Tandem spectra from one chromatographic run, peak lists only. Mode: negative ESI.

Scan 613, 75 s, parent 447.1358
s [>30%]: [447.1353]
w [<10%]: [78.9581; 87.0079; 215.8571; 149.0005; 57.0336; 113.0601; 97.0649; 99.0440; 95.0491; 59.0126; 259.1187; 159.0663; 73.0284; 179.0108; 71.0127; 85.0286; 129.0553; 158.9238; 145.0502; 431.1068; 354.0832]

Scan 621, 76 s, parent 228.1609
s [>30%]: [228.1605; 211.1340]
m [10-30%]: [167.1437]
w [<10%]: [80.9159; 210.1497; 78.9177; 183.1386; 184.1708; 218.8391; 140.1152; 73.0283; 209.0029; 59.0128; 188.9955; 87.0074; 125.0964; 166.1309]

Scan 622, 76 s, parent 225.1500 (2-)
s [>30%]: [225.1495; 181.1595]
m [10-30%]: [243.1605]
w [<10%]: [57.0336; 204.9899; 217.9059; 181.1247; 99.0445; 137.0964; 163.1117; 87.0075; 97.0645; 125.0962; 182.1629; 179.1437; 73.0283; 83.0490; 207.1025; 208.9766]

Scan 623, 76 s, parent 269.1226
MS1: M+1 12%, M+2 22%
s [>30%]: [269.1221]
w [<10%]: [197.0276; 198.0354; 72.9921; 251.1659; 181.1594; 73.0285; 225.1496; 57.0336; 184.0191; 230.0252; 183.0121; 228.9889; 78.9579; 248.9965; 195.1388; 87.0076; 59.0128; 225.1858]

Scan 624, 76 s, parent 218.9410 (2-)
s [>30%]: [215.4108; 174.9902; 133.0651; 199.0007; 87.0077; 191.0712]
m [10-30%]: [173.0604; 178.9920; 190.9897; 175.0378; 198.9819; 60.8163; 60.8129; 175.0758; 170.9867; 57.0337; 154.9928]
w [<10%]: [59.0129; 187.0210; 165.5225; 117.0625; 82.4629]

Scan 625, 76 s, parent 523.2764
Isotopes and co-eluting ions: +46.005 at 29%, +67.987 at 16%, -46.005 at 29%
s [>30%]: [87.0078; 57.0336; 97.0651; 113.0602; 99.0442; 95.0496; 59.0128; 112.9848; 210.7976; 366.8610]
m [10-30%]: [486.7182; 260.0655; 288.3150]

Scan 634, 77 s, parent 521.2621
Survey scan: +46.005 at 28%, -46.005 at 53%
s [>30%]: [87.0079; 57.0337; 113.0601; 97.0652; 59.0129; 159.0650; 301.6998; 501.0120; 481.0088]
m [10-30%]: [89.0237; 99.0444; 401.8463; 79.9977; 140.9962; 180.8105; 401.9058; 85.0286; 186.1908]

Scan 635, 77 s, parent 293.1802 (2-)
s [>30%]: [293.1798; 96.9592]
w [<10%]: [219.0207; 252.9906; 87.0077; 57.0336; 272.9963; 234.0631]

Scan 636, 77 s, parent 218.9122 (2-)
s [>30%]: [215.1995; 174.9896; 133.0656; 173.0602; 198.9995; 215.1731; 191.0719; 178.9930]
m [10-30%]: [87.0078; 198.9817; 190.9892; 175.0368; 60.8714; 89.0235; 175.0752; 170.9879; 59.0128; 57.0336; 188.9712; 154.9925; 210.1199; 159.0423]

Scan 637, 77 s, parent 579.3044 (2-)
s [>30%]: [215.1679; 215.1943; 87.0078; 367.0348; 57.0335]
m [10-30%]: [301.7047; 366.0361; 113.0597; 60.8704; 97.0649; 559.0388; 99.0438; 579.2965; 112.9845; 304.9743; 219.7305; 177.0560; 339.4066; 65.2657; 83.6726; 93.8445; 247.1475]

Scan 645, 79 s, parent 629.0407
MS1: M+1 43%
s [>30%]: [629.0400]
w [<10%]: [87.0077; 97.0646; 57.0335; 609.0350; 75.9555; 416.0316; 105.0922]

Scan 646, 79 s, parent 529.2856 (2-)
s [>30%]: [529.2848]
m [10-30%]: [96.9592; 219.1188]
w [<10%]: [121.0282; 165.0181; 57.0335; 87.0074; 177.0550; 99.0436; 97.0647; 73.0282; 60.5632; 120.1372; 133.0653; 212.0818; 85.5977; 100.7340; 129.0543; 457.4394; 55.3100]

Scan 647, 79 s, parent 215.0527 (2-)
s [>30%]: [153.1279; 171.1023; 197.1182]
m [10-30%]: [125.0964; 153.0913; 194.9875; 111.0806; 87.0079; 171.1383; 217.6755; 73.0285; 57.0336]
w [<10%]: [59.0128; 166.9919; 127.0755; 97.0649; 198.1215; 85.0284; 159.0418; 137.0960; 111.0438; 71.0489]

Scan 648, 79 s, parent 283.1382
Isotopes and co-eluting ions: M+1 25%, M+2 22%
s [>30%]: [283.1383]
w [<10%]: [265.1819; 239.2018; 197.0275; 198.0351; 239.1654; 87.0079; 57.0335; 73.0285; 113.0598; 219.1067; 216.9895; 97.0649; 262.9935; 59.0128; 230.0259; 265.1475; 83.0493; 183.0116; 99.0442; 129.0550; 219.1335]

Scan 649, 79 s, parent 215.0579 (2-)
s [>30%]: [153.1279; 171.1023; 197.1181]
m [10-30%]: [125.0965; 153.0915; 87.0079; 194.9869; 111.0810; 59.0129; 171.1386; 73.0284]
w [<10%]: [219.1129; 57.0334; 97.0647; 166.9917; 85.0283; 197.0825; 159.0428; 109.0647; 113.0597; 127.0754; 195.0053]

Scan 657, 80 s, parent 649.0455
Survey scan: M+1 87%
s [>30%]: [649.0458]
m [10-30%]: [215.1877; 435.0232]
w [<10%]: [191.9739; 213.0148; 57.0335; 301.7050; 629.0434; 112.9846; 580.0503; 386.0241; 521.0193; 367.0175; 113.0602; 353.0190; 327.0073; 380.0279; 283.7234; 307.2256; 181.8917]

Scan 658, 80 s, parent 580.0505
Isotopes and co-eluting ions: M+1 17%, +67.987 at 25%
s [>30%]: [580.0502]
w [<10%]: [367.0352; 560.0420; 559.0368; 491.0488; 57.0335; 113.0603; 99.0441; 87.0077; 342.7751; 125.0234]

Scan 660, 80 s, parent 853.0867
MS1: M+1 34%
s [>30%]: [853.0861; 301.7090]
m [10-30%]: [60.9139; 60.9183; 701.7417; 357.1696; 186.2301; 204.2104]

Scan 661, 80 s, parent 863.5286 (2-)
s [>30%]: [435.0197; 701.6638; 629.0414; 650.0462]
m [10-30%]: [347.0057; 580.0473]

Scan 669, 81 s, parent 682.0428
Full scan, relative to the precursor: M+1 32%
s [>30%]: [453.0336; 682.0420; 213.0144]
m [10-30%]: [143.0106; 219.2739; 650.0549]
w [<10%]: [229.0101; 57.0336; 239.0110; 92.9952; 473.7767; 472.9091; 80.9276; 98.0437; 239.8888; 162.0475]

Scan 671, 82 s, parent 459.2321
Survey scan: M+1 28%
s [>30%]: [459.2305; 191.1075; 245.0909]
w [<10%]: [78.9579; 301.7035; 57.0334; 87.0075; 60.9175; 59.0127; 73.0285; 113.0598; 99.0438; 97.0645; 95.0491; 213.1494; 183.1734; 255.8182; 377.1886; 117.9954]

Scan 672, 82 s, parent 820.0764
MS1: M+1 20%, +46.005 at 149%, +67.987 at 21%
s [>30%]: [820.0728; 217.9256]
m [10-30%]: [217.9000; 282.3167; 266.0672; 168.9600; 530.5091; 517.7343; 207.1037]

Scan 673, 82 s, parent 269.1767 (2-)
s [>30%]: [269.1760]
m [10-30%]: [251.1656; 197.0273; 72.9922; 198.0356]
w [<10%]: [73.0285; 225.1492; 181.1593; 225.1867; 129.0549; 227.1650; 72.0206; 57.0335; 228.9889; 197.1550; 183.0115; 59.0127; 248.9966; 217.8931; 195.1385; 184.0196; 240.9892]

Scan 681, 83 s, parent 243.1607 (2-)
s [>30%]: [243.1602; 181.1595; 225.1491; 226.1531]
m [10-30%]: [182.1628]
w [<10%]: [215.9854; 59.0129; 139.1125; 225.1696; 87.0078; 57.0336; 222.9995; 129.0549; 97.0651; 127.0395; 199.1336; 99.0442; 73.0286; 85.0649; 225.1125; 199.1896; 85.0286]

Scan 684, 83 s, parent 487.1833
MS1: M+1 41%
s [>30%]: [259.1067; 73.0398; 487.1834]
m [10-30%]: [218.2151; 57.0335; 59.0129]
w [<10%]: [87.0080; 173.0579; 127.0758; 301.1162; 97.0649; 85.0397; 310.8301; 466.9745; 165.0205; 333.3790; 99.0444; 95.0496; 136.8478; 58.9337]

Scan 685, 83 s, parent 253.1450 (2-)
s [>30%]: [209.1547]
m [10-30%]: [253.1457]
w [<10%]: [209.1874; 57.0336; 209.0821; 218.2226; 232.9837; 218.1971; 60.5906; 233.0053; 191.1435; 204.9894]

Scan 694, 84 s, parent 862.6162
s [>30%]: [213.0148; 60.9161; 702.0714; 235.9715; 217.8263; 437.1319; 374.0281; 435.0280; 829.7410; 154.1343]

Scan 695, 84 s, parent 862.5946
s [>30%]: [213.0145; 366.0740; 538.1284; 505.6893]

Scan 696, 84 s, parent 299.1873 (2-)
s [>30%]: [299.1872; 87.0079]
m [10-30%]: [237.1852; 281.1762; 278.9831; 253.1814; 73.0284]
w [<10%]: [225.1497; 255.1963; 219.0146; 59.0127; 57.0335; 263.1661; 113.0599; 97.0649; 60.5663; 125.0598; 281.2099; 238.9951; 213.1499; 60.0810; 143.0702]

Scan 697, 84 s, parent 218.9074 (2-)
s [>30%]: [174.9895; 198.9996; 178.9929; 190.9893; 89.0235]
m [10-30%]: [133.0654; 175.0380; 198.9818; 170.9876; 60.5654; 162.1053; 173.0611; 132.9906; 191.0706; 129.8668; 176.0485; 175.0754; 68.5270; 202.5068; 105.3454]
w [<10%]: [137.0846; 179.0115]

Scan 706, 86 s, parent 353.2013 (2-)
s [>30%]: [353.1997; 96.9592]
m [10-30%]: [215.4405]
w [<10%]: [116.9275; 215.4669; 121.0284; 165.0184; 60.8073; 174.8780; 146.9378; 332.9960; 57.0334; 122.9749; 79.9559; 312.9884; 194.9893; 102.9481; 87.0074; 289.9652; 53.3559; 158.0970; 187.3431]

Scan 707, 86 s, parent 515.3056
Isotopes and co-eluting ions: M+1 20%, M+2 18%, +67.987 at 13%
s [>30%]: [515.3060]
m [10-30%]: [215.9932]
w [<10%]: [215.9668; 96.9591; 177.0558; 121.0289; 160.8414; 226.9955; 388.9810; 108.0480; 59.9076; 97.0057]

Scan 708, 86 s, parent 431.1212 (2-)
s [>30%]: [231.0751; 199.0376; 173.0581; 215.9432]
m [10-30%]: [431.1175; 187.0967; 390.9958; 411.0058; 160.8417; 215.9683]
w [<10%]: [60.7368; 125.0962; 87.0077; 57.0336; 301.6628; 171.0567; 95.0493; 231.0092; 78.9581; 57.0083; 143.0491; 113.0599]

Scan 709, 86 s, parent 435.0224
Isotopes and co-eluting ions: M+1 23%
s [>30%]: [435.0233]
w [<10%]: [215.9487; 415.0193; 347.0125; 327.0049; 367.0199; 395.0043; 57.0338; 307.0003; 245.7673; 306.2559; 264.2243; 96.9590; 164.8358; 127.8286; 274.6962; 183.1967]

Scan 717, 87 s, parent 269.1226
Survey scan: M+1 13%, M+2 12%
s [>30%]: [269.1224]
w [<10%]: [197.0276; 198.0357; 251.1657; 228.9893; 184.0198; 183.0116; 230.0265; 181.1588; 219.0052; 248.9970; 129.0548; 72.0205; 72.9919; 225.1863; 227.1650; 57.0335; 197.1540; 225.1498]

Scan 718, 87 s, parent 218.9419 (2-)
s [>30%]: [174.9893; 215.4644; 198.9998; 215.4912; 178.9927; 198.9814; 190.9888; 160.8418]
m [10-30%]: [170.9874; 60.8041; 175.0379; 132.9899; 89.0232; 133.0647; 179.0106; 162.1040; 188.9695; 100.3363; 191.0713; 66.2318; 177.0931; 54.0366]

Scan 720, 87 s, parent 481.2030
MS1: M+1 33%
s [>30%]: [481.2028]
m [10-30%]: [227.1074; 211.0763; 461.0009]
w [<10%]: [133.0646; 440.9933; 78.9579; 60.9194; 60.9163; 420.9915; 276.9113; 207.0573; 165.1315; 130.1756]

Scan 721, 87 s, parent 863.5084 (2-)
s [>30%]: [213.0143; 702.2888; 60.9160; 60.9130; 122.5815; 435.0258; 117.5654; 249.9916; 60.4105; 289.4740; 73.1917; 127.2439]

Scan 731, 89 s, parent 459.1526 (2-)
s [>30%]: [245.0911; 191.1077]
m [10-30%]: [459.1529]
w [<10%]: [217.8860; 217.9108; 78.9581; 160.8415; 60.6056; 162.8386; 438.9943; 185.0599; 302.2128; 101.2271; 55.5119]

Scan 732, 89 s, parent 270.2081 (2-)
s [>30%]: [270.2082; 209.1910; 253.1813]
w [<10%]: [252.1965; 198.0318; 60.9173; 199.0383; 126.9040; 250.9943; 252.1711; 204.9890; 242.1753; 226.2171; 225.1499; 183.0119; 99.9244; 289.2835; 223.8394; 65.3009; 59.9933]

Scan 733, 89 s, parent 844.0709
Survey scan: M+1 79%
s [>30%]: [60.9163; 60.9131; 701.7377; 134.8966; 313.7887]

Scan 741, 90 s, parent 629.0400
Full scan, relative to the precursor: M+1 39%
s [>30%]: [629.0398]
w [<10%]: [609.0327; 176.1962; 326.1110; 575.9458; 290.0035; 210.7948]

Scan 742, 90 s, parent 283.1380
s [>30%]: [283.1382]
w [<10%]: [239.2019; 265.1816; 197.0276; 198.0359; 216.9894; 219.1094; 262.9939; 183.0112; 184.0194; 214.9922; 182.9069; 221.1912; 242.9850; 223.0009; 254.9860; 57.0335; 183.1388; 239.1713; 97.0649; 73.0287; 125.8724]

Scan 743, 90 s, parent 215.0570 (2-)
s [>30%]: [125.8726; 157.8623]
m [10-30%]: [194.9875; 153.1278; 182.8608; 166.9920; 219.1172; 171.1021]
w [<10%]: [197.1185; 195.0065; 128.9953; 159.0420; 127.8698; 126.8805; 116.9950; 170.8706; 60.5646; 171.1388; 164.9958; 78.9182; 59.0130; 125.0964]

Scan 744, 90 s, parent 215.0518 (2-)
s [>30%]: [125.8725; 194.9871]
m [10-30%]: [153.1281; 157.8622; 166.9923; 182.8590; 197.1175; 171.1020]
w [<10%]: [171.1386; 126.8805; 128.9952; 195.0065; 159.0423; 127.8692; 60.7352; 215.0505; 59.0129; 125.0964; 78.9178; 60.7322; 87.0076; 73.0286]

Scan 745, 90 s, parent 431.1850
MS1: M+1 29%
s [>30%]: [231.0753; 199.0374; 215.9709; 173.0583]
m [10-30%]: [160.8421; 411.0042; 162.8388]
w [<10%]: [187.0973; 390.9861; 78.9582; 125.0966; 431.1873; 143.0493; 231.0098; 211.0683; 412.0121; 403.1883; 365.2599; 66.9957]

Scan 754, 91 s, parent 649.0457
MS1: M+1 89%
s [>30%]: [649.0461]
m [10-30%]: [435.0235]
w [<10%]: [629.0406; 213.0152; 387.0253; 580.0549; 367.0174; 160.8412; 546.1376]

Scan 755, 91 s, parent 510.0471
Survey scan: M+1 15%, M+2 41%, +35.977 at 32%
s [>30%]: [510.0441; 375.0229; 125.8725; 78.9581; 204.8317; 480.0338]
m [10-30%]: [215.1953; 196.8864; 157.8628; 274.8739; 168.8912]
w [<10%]: [260.9183; 155.8833; 479.0274; 304.8873; 411.0002; 209.8942; 126.8809; 215.1707; 353.1542; 451.0298; 409.9908]

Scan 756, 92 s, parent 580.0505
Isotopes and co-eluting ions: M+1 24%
s [>30%]: [580.0500]
w [<10%]: [367.0375; 559.0347; 560.0466; 491.0487; 60.9182; 162.8394; 254.9090; 262.9751]

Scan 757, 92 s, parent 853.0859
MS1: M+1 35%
s [>30%]: [853.0870]
m [10-30%]: [60.9162; 60.9132; 213.0148; 602.0190; 401.9038; 176.8067]

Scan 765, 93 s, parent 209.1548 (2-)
s [>30%]: [209.1547]
m [10-30%]: [127.8695]
w [<10%]: [129.8668; 164.8355; 165.8438; 176.8587; 92.9950; 188.9961; 78.9581; 183.1756; 159.8594; 177.8598; 153.0319; 142.9915; 60.9177; 140.9948; 161.0016; 161.8569; 165.0551; 180.9896; 168.9909; 128.8699]

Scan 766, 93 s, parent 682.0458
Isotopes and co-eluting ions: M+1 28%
s [>30%]: [453.0336; 682.0444; 213.0144]
m [10-30%]: [143.0109; 650.0524]
w [<10%]: [60.9167; 60.9201; 624.1311; 285.2588; 225.1381; 115.8382]

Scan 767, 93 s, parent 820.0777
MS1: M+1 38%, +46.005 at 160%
s [>30%]: [820.0771; 217.2551; 217.2290]
m [10-30%]: [472.6977; 383.3893; 324.0601; 388.9320]

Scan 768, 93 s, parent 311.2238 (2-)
s [>30%]: [311.2209; 197.0275; 198.0352; 183.0118]
m [10-30%]: [293.2126; 215.6680; 215.6410; 290.9874; 230.0255]

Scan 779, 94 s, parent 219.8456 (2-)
s [>30%]: [219.8455]
w [<10%]: [160.8416; 129.8664; 201.8345; 202.8869; 184.8765; 201.8792; 161.8567]

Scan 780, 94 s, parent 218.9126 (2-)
s [>30%]: [174.9895; 199.0006; 160.8418; 129.8669; 198.9824; 178.9930; 190.9908; 175.0380; 170.9871; 201.8354]
m [10-30%]: [202.8877; 152.9952; 60.9173; 127.8696; 201.8810; 162.1041; 89.0236; 177.0914; 174.1682; 199.0180; 72.9421; 60.9203]

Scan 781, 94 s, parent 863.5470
s [>30%]: [60.9148; 213.0164; 435.0203; 702.0260; 248.9494; 702.1520; 575.2390; 569.0648; 572.5790; 71.9471; 182.9800]

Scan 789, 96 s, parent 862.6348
s [>30%]: [60.9179; 701.9127; 213.0146; 60.9209]

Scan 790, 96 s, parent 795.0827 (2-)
s [>30%]: [795.0779; 301.7065; 60.9147; 60.9184; 60.9220; 213.0148; 104.8184; 389.5932; 702.1718; 784.6710; 110.9796; 763.7108; 295.6795; 173.9037; 60.4127; 701.9849; 311.3380]

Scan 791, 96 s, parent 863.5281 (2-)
s [>30%]: [215.3130]
m [10-30%]: [435.0192; 301.7053; 650.0506; 580.0506]
w [<10%]: [649.0365; 387.0166; 1561.8977; 464.3636; 144.5286; 124.2332]

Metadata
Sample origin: Danio rerio
Mass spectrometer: Thermo Q Exactive HF-X Orbitrap
This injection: method: reversed phase C18, positive/negative switching, lipidomics; genotype: tango2 mutant; time: 4 weeks; material: muscle; chromatography: Reversed phase; ACQUITY UPLC BEH C18 (100 x 2.1mm,1.7um)
Dataset: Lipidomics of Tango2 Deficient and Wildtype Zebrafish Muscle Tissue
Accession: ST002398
